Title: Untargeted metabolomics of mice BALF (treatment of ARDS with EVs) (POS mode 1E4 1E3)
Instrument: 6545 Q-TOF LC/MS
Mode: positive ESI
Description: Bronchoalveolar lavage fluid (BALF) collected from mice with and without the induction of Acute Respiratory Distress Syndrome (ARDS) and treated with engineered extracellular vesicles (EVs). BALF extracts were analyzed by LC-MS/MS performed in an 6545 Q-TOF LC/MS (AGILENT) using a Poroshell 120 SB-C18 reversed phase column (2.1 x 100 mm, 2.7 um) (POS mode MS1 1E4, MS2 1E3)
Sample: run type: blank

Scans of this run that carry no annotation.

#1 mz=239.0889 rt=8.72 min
**0-5%** 144.9659 175.0023 175.0207 179.8006 220.9624
**5-20%** 80.9433 96.9350 99.0623 100.0704 143.0395 152.9817 160.9763 161.9859 162.9656 163.1871 175.8815 184.9093 188.9732 193.9226 206.8788 239.0924
**20-100%** 58.0635 81.0709 99.0444 102.9502 136.9321 144.9238 160.9353 161.9500 162.9489 174.9555 188.9133 188.9459 192.9893 194.0795 206.9497

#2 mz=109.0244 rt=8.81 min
**0-5%** 67.0541 80.9931 107.0085
**5-20%** 76.9280 77.0004 84.9596 92.9822 102.0114
**20-100%** 79.0138 109.0248

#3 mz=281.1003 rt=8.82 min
**0-5%** 94.8810 122.9271 162.9265 178.8805 184.8274 202.9691 209.0769 213.9451 221.1019 231.9159 231.9510 234.9315 246.8770 248.9627 253.1538
**5-20%** 58.9596 135.0383 151.0762 167.0322 179.0675 182.9347 186.9644 193.0812 212.8558 218.8707 221.0801 231.0172 231.9795 245.0444 245.9718 249.8959
**20-100%** 198.9276 212.9465 216.9398 230.9573 281.0989

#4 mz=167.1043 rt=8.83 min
**0-5%** 74.9270 76.9540 86.9408 88.0010 118.0098 122.9416 136.9827 137.0685
**5-20%** 58.9417 59.9411 68.9828 70.9779 71.0692 86.9655 88.9535 90.9708 100.9324 102.9963 105.0113 106.9759 107.0301 120.9525 122.9678 138.9626 148.9500 149.0211 167.1052
**20-100%** 84.9597 104.9468

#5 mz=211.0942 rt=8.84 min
**0-5%** 85.1098 128.1064 147.0276
**5-20%** 68.9807 132.8971 132.9656 134.9982 146.9545 149.0191 155.0042 160.9382 175.9506 192.9849
**20-100%** 80.9463 108.0076 130.9518 134.9700 146.9155 147.0040 161.0314 174.9058 178.9585 180.9873 192.9392 200.9148 211.0930

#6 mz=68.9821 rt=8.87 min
**5-20%** 69.0038
**20-100%** 68.9798

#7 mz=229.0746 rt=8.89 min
**0-5%** 85.9198
**5-20%** 93.0315 96.9905 100.9327 121.0634 135.0047 136.9272 136.9876 143.0351 145.0974 157.0190 158.9099 165.0580 165.0879 177.9221 178.9082 183.0701 191.0275 192.9391 210.9254 210.9532 211.0028 211.0658 211.9241
**20-100%** 84.9587 85.0617 104.9594 161.9431 164.9608 178.9738 179.0591 192.9913 196.9844 197.0008 197.0496 229.0758

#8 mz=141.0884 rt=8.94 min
**0-5%** 79.0581 95.0808 96.9232 99.0799 101.8489 110.9737
**5-20%** 53.0360 68.9835 74.9281 76.9971 82.9433 85.0452 93.0665 95.0063 105.0029 118.9196 134.0942
**20-100%** 56.9653 58.9526 71.0473 76.9266 79.0127 89.0179 93.9512 109.0244

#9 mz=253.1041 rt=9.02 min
**0-5%** 147.0785 178.9504 198.9342 208.1499 209.9213 218.0096 220.9671 235.0326
**5-20%** 82.0624 118.9728 132.9038 136.0612 136.9314 170.9352 175.9557 176.9141 188.9061 188.9464 190.9392 195.0936 197.9225 202.9585 206.9068 214.9350 216.9379 216.9707 222.1434 233.9070 234.9125 253.1026
**20-100%** 84.9599 174.9635 193.0857 234.9434 234.9720

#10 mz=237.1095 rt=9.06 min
**5-20%** 144.9325 162.9032 186.9650 209.0117
**20-100%** 84.9599 97.0269 102.9958 121.0262 124.9602 125.9476 128.9652 138.9751 140.9608 141.9863 142.9898 144.9905 146.9319 148.1129 149.0204 154.9794 157.0966 160.9048 162.9303 168.9882 172.9365 172.9838 176.9631 190.9383 192.8627 192.9418 208.9970 209.8705 215.1516 217.8846 218.9355 237.1057

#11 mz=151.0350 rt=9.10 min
**0-5%** 59.0060 60.9856 74.9517 78.9948 84.9564 88.9615 101.0090 102.9709 116.9824 122.9475 149.0320
**5-20%** 58.9555 68.9818 73.0043 75.0001 89.0002 100.9329 118.9213 119.0092 120.0794 133.0239
**20-100%** 86.9565 86.9638 103.0151

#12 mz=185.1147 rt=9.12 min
**0-5%** 109.0417 134.9969 180.9115
**5-20%** 81.0028 86.0953 88.9529 90.9017 104.9559 122.9638 126.1255 134.9064 134.9202 148.9597 152.9298 154.9931 156.8920 166.9926
**20-100%** 68.9949 95.0410 102.9477 120.9523 121.0024 123.0252 134.9444 135.0216 136.9830 152.9784 164.8748 182.9128 185.1141

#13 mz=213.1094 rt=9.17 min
**0-5%** 181.0249 181.1326 198.0964
**5-20%** 82.9488 97.1009 118.9233 133.0017 139.0075 147.0179 168.9339 169.0821 178.9877 180.9719 182.9331
**20-100%** 84.9607 95.0165 95.0485 125.0412 134.9426 138.9757 148.9645 149.0003 150.9613 162.9385 163.0158 177.0307 177.0738 179.8772 180.9427 181.0723 195.0344 213.1102

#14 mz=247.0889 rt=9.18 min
**0-5%** 149.0912 164.9543 173.0814 201.0364 212.1592 228.9695
**5-20%** 74.9314 78.9835 82.9787 84.9592 84.9951 100.9254 129.0763 136.9301 140.9235 152.9829 155.0042 157.0518 169.0523 175.0274 175.9267 182.9666 192.8595 197.0400 201.0031 202.1230 210.9219 217.0271 219.0509
**20-100%** 129.0216 138.9640 173.0486 196.9871 200.9020 211.0036 247.0874

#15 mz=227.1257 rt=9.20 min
**0-5%** 85.0682 133.0458 163.9368 181.0067 194.9527 198.9058
**5-20%** 55.0512 56.9635 72.0427 83.0078 108.0883 111.9798 133.0227 134.9443 148.9553 149.9032 161.0860 161.9280 162.9360 163.0141 172.9347 176.9543 178.9224 179.0015 191.0078 191.0471 194.9706 196.8664 207.8747 208.9313 208.9635
**20-100%** 68.9825 84.9596 180.9802 183.9093 227.1284

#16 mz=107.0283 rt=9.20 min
**0-5%** 75.0394
**5-20%** 66.0454 70.9492 78.9207 91.0519
**20-100%** 59.0063 74.9304 75.0017 89.0195

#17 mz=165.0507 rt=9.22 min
**0-5%** 58.0625 74.9518 87.0189 94.0229 105.0049 105.0253 116.9303 119.0068 119.0219 132.9009 134.9471 146.9304 146.9598 147.0368
**5-20%** 57.0179 67.0530 69.0703 84.9603 101.0089 116.9920 117.0301 123.0459 132.9585 137.0601
**20-100%** 56.9415 68.9819 86.9521 88.9686 100.9319 103.0139 109.1034 133.0260

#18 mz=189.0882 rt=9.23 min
**0-5%** 126.9875
**5-20%** 122.9651 160.9221 184.9219
**20-100%** 59.0488 83.0040 84.9558 85.9672 116.9321 126.9440 148.1109 171.0167

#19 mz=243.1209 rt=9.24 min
**5-20%** 64.9767 109.1002 135.0277 150.9931 165.0867 169.0558 180.0952 187.8827 190.9393 199.0859 206.9741 207.0523 210.9837 211.9124 214.8808 214.9607 224.9804
**20-100%** 56.9646 58.9609 75.0460 84.9587 129.0485 166.9379 166.9732 167.0348 178.9328 178.9546 179.0912 187.0420 192.9369 192.9891 196.9429 197.0489 210.9036 211.0282 243.1203

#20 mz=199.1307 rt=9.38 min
**0-5%** 80.9462 95.0456 122.9937 135.0657 137.0338 164.9482
**5-20%** 84.9609 112.9918 122.9717 123.0402 130.9579 135.0210 150.9678 162.9841 164.9289 166.9609
**20-100%** 152.9024 199.1307

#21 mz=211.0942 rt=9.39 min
**5-20%** 69.0007 121.0652 141.0058 161.0015 163.0214 164.8995 172.9305 175.0395 192.9366
**20-100%** 56.9405 68.9856 84.9619 103.0099 147.0035 148.9265 160.9770 166.9436 180.9939 196.9817 211.0936

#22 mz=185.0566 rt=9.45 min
**0-5%** 105.8469 147.0402 152.9259
**5-20%** 57.0337 74.9312 81.0685 82.9978 90.9970 104.9569 105.0057 107.0845 116.9623 118.9877 120.9708 121.0018 130.9371 135.0017 135.0193 136.9268 143.1171 152.9058 178.8860 180.8917
**20-100%** 106.9730 120.9536 122.9686 136.9851 152.9768 155.0012

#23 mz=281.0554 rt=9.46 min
**0-5%** 80.9440 182.1460 218.9001 248.9383
**5-20%** 84.9564 88.9771 90.9739 99.0522 107.0445 111.1055 122.9290 144.9613 156.8857 164.9241 166.9961 180.9222 181.0453 182.9308 183.0669 189.0562 198.8549 198.9285 203.0340 212.9443 213.9453 219.1311 219.9855 226.9574 230.8533 230.9584 231.9482 235.0927 244.8859 248.9880
**20-100%** 136.9313 216.9427

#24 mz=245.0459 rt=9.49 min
**0-5%** 57.0687 67.0535 90.9021 93.0702 95.0336 125.0471 126.9816 127.0211 127.0626 128.9623 143.0188 156.9558 163.0190 164.0952 167.0331 170.9723 180.9525 194.9380 197.0230 199.0399 201.0585 201.1395 212.9461 214.2095 217.0527 226.9664
**5-20%** 69.0701 139.0244 171.0526 181.0308 195.0845 227.0365 245.0476
**20-100%** 109.1003 189.0595 213.0964

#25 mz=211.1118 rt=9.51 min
**0-5%** 84.9848
**5-20%** 145.0358
**20-100%** 84.9605 127.0092 139.9987 148.9626 161.0237 162.9825 178.9488

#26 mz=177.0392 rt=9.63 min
**0-5%** 99.0140 101.9832 115.0423 119.0071 158.9524 163.0229 163.9700
**5-20%** 56.9629 68.9634 94.0710 100.9355 105.0351 112.9891 130.9453 130.9863 132.0800 134.9411 144.9912 145.0520 147.0218 159.0803 173.0214
**20-100%** 84.9592 98.9866 101.0229 145.0143

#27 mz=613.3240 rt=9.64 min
**0-5%** 395.0444 407.2313 449.1789 477.0252 488.7875 490.2169 526.7993
**5-20%** 265.0558 298.0761 391.1586 475.3222 492.2883 576.8446 601.5165
**20-100%** 491.2888 613.3268

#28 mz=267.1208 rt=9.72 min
**5-20%** 111.0050 116.9343 157.8731 161.8050 162.9380 179.0672 179.1042 188.9414 189.9408 191.0213 207.0961 212.9446 219.0583 230.9548 234.9000 235.0187 248.9078 248.9477 249.0976 258.8584
**20-100%** 74.9297 98.9895 119.0854 136.9305 138.9586 182.0193 189.8771 190.9464 202.9644 216.9411 216.9737 221.0412 230.9107 234.9571 264.8546 267.1204

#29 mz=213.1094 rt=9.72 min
**0-5%** 55.9584 55.9678 149.0512 151.0110
**5-20%** 107.0876 120.9517 120.9864 137.0803 139.0249 148.9553 184.8650 195.9056 195.9555
**20-100%** 55.9347 60.9869 71.0861 131.0810 135.0813 147.0206 149.0274 163.0139 177.0320 182.9383 213.1101

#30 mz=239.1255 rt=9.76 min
**0-5%** 206.9988 217.2319
**5-20%** 84.9592 161.1382 164.1030 178.9698 188.9692 200.9307 221.0397 223.9968
**20-100%** 80.0236 113.0628 132.8781 145.0302 148.9604 160.9384 161.0150 165.0888 168.9510 174.9529 178.9253 186.1115 188.9368 196.8813 202.9098 206.8745 206.9201 206.9547 217.1652 221.1000 221.1487 239.1225

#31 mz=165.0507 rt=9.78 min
**0-5%** 55.0564 57.0156 74.9990 103.9533 120.9499 121.0207 132.9045 132.9892 133.0249 147.0627
**5-20%** 103.0128 104.9604 104.9936 116.9937 117.0302 119.0876 132.9566 147.0410
**20-100%** 56.9423 68.9817 86.9529 88.9685 100.9318 101.0081

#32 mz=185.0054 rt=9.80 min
**0-5%** 55.0192 88.9931 89.1120 106.8647 153.0975 153.9676 166.9913
**5-20%** 68.0483 77.9879 88.9803 93.0693 109.0644 116.9577 120.9546 121.0032 126.9688 134.8904 134.9436 134.9728 136.0365 139.0238 140.9674 149.0415 153.0302 160.0641
**20-100%** 84.9579 104.9584 110.9559 122.9684 125.0229 135.0200 136.9852 137.0332 152.9007 152.9780 169.9059

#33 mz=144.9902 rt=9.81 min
**0-5%** 56.9415 58.9392 76.9240 88.9311 110.1043 122.9244 136.9219 139.0034
**5-20%** 56.9651 74.9288 80.9217 81.9576 83.0183 84.9364 98.0379 98.9628 98.9877 107.0414 109.0220 110.9924 112.9204 112.9920 118.9211 126.9097
**20-100%** 84.9600

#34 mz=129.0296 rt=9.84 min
**0-5%** 68.9813 69.0679 76.9253 76.9986 85.0361
**5-20%** 55.9349 72.9354 83.0102 85.0118 85.0233 88.9521 100.9314 115.0096
**20-100%** 56.9422 79.0140 84.9591 97.0032

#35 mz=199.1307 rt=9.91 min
**0-5%** 105.0796 106.1289 137.1129 163.1210 181.1937 190.9608
**5-20%** 82.0648 120.9519 122.9645 123.0767 123.1014 124.9361 124.9481 129.0994 136.9819 154.9134 156.9272 163.0169 184.8871 199.1301
**20-100%** 70.0292 74.9316 75.0005 84.9583 88.9535 105.0331 134.8887 135.0190 136.9338 137.0365 150.9616 166.9600 180.9974

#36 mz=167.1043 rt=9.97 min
**0-5%** 75.0033 80.9457 98.9866 103.0083 105.0314 117.9930 120.9514 134.9719 148.9551
**5-20%** 58.9448 60.9880 70.9781 76.9539 102.9323 102.9929 103.9392 105.0095 107.0855 109.9490 116.9311 116.9616 117.9634 121.0610 133.0135 134.9423 136.9834 148.9011 149.0597 167.1047
**20-100%** 84.9598 88.9533 104.9484 106.9747 135.0207

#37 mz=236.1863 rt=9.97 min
**5-20%** 70.0663 73.0708 141.8365 141.9814 173.1379 186.9104 187.1848 193.0331 198.9491 217.9444
**20-100%** 60.0790 74.0933 84.9586 90.9761 107.9323 110.0624 122.0664 130.8886 142.9484 169.9116 172.9353 172.9538 177.8979 182.0950 187.0311 189.1502 189.9422 190.9505 192.8990 192.9440 200.9591 204.8897 218.9352 219.1060

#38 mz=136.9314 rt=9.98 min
**0-5%** 57.9029 90.9434 101.0494 107.0552 107.0787 108.9694 119.0826 120.9864 134.9889
**5-20%** 80.9448 105.0100 107.0254 118.9545 120.9638 134.9377
**20-100%** 118.9182 118.9812 119.0077 120.9458 136.9331

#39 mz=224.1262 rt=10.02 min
**0-5%** 73.0829 113.0332 170.9847 206.9450
**5-20%** 183.9171
**20-100%** 70.9547 73.0603 84.0793 84.9575 112.9917 170.9353 189.0137 190.9613 192.9364 224.1282

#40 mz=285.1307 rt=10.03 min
**0-5%** 69.0298 90.9748 100.9947 163.9337 174.9523 178.9365 197.1154 210.9675 216.9389 218.9954 219.9499 220.9568 223.0791 229.9255 234.9489 234.9742
**5-20%** 154.9792 177.0402 179.9802 193.0672 196.8890 208.9503 211.0828 219.0852 220.8848 223.9012 230.9042 232.9456 238.7353 239.2605 248.9643 249.0778 253.0703 267.1079
**20-100%** 84.9602 285.1307
